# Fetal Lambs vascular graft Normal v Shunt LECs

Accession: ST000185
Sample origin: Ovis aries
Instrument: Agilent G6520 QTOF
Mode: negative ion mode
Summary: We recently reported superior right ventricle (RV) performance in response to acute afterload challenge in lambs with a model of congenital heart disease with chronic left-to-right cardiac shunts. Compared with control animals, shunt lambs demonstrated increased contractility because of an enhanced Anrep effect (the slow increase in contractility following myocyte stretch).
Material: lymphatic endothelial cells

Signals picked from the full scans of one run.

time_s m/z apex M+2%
70 248.974 1.7e4 -
105 336.327 9.3e3 5
111 235.006 4.9e3 -
113 761.577 5.6e3 -
113 763.564 4.8e3 24
118 188.939 1.2e4 -
118 141.017 6.3e3 -
119 966.001 1.5e5 -
124 369.120 7.1e3 -
125 367.105 6.2e3 -
127 223.028 8.0e3 -
127 243.049 5.6e3 -
127 318.904 5.3e3 -
127 431.172 4.6e3 -
128 181.071 4.3e4 3
128 313.078 6.2e3 -
129 165.042 7.5e3 -
129 242.079 5.8e3 -
130 239.074 2.2e4 -
130 161.045 1.6e4 -
131 179.056 1.8e5 -
131 428.872 1.2e4 -
131 113.024 7.8e3 -
131 432.868 4.9e3 -
132 88.040 4.9e3 -
134 201.036 1.3e4 -
134 426.874 6.6e3 -
135 596.526 4.7e3 -
135 243.054 4.6e3 -
136 59.014 1.6e4 -
136 430.870 1.1e4 -
138 336.327 7.8e4 -
138 445.186 1.3e4 -
138 536.504 8.7e3 -
138 761.580 8.2e3 30
138 818.590 6.6e3 41
138 868.601 4.6e3 41
139 205.160 4.7e3 -
141 473.218 6.3e3 -
141 310.139 5.7e3 -
144 221.021 8.9e3 -
147 207.009 5.7e3 -
149 130.087 4.2e4 -
150 116.072 1.6e5 1
150 310.145 5.4e3 -
150 255.133 4.7e3 -
151 296.134 2.0e4 -
153 240.969 9.4e3 62
154 201.027 1.1e4 -
156 215.033 1.1e4 -
158 119.036 5.0e4 27
159 151.056 8.1e4 1
159 966.998 6.2e4 4
159 996.012 1.3e4 -
159 1015.983 1.1e4 9
159 137.039 7.2e3 -
160 955.972 7.2e4 32
160 982.992 6.7e4 4
161 762.567 8.3e3 -
161 235.181 5.3e3 -
161 804.582 5.1e3 44
162 748.531 7.8e4 -
162 750.544 5.8e4 15
162 774.545 3.7e4 -
162 722.514 3.6e4 20
162 776.560 2.4e4 -
162 772.530 2.4e4 -
162 746.515 2.3e4 -
162 761.580 2.2e4 -
162 726.545 1.9e4 -
162 264.160 1.6e4 -
162 764.535 1.3e4 79
162 747.532 1.2e4 -
162 728.558 1.1e4 15
162 778.571 9.8e3 21
162 792.564 9.5e3 -
162 790.550 8.8e3 -
162 742.540 7.4e3 -
162 736.527 6.5e3 33
162 788.530 6.3e3 -
162 744.552 5.1e3 -
163 700.529 1.6e4 14
167 239.076 8.5e3 -
171 869.534 3.8e4 -
171 867.518 3.8e4 -
171 871.548 2.3e4 -
171 865.503 1.9e4 -
171 847.548 1.4e4 27
172 843.518 4.3e4 -
172 841.503 3.1e4 -
172 845.533 3.0e4 -
172 839.488 4.9e3 -
173 819.519 3.3e4 -
173 821.533 2.7e4 -
173 817.502 1.6e4 -
173 823.547 1.2e4 21
174 795.518 1.6e4 -
174 797.532 1.0e4 30
174 793.504 8.0e3 -
176 473.281 5.0e3 -
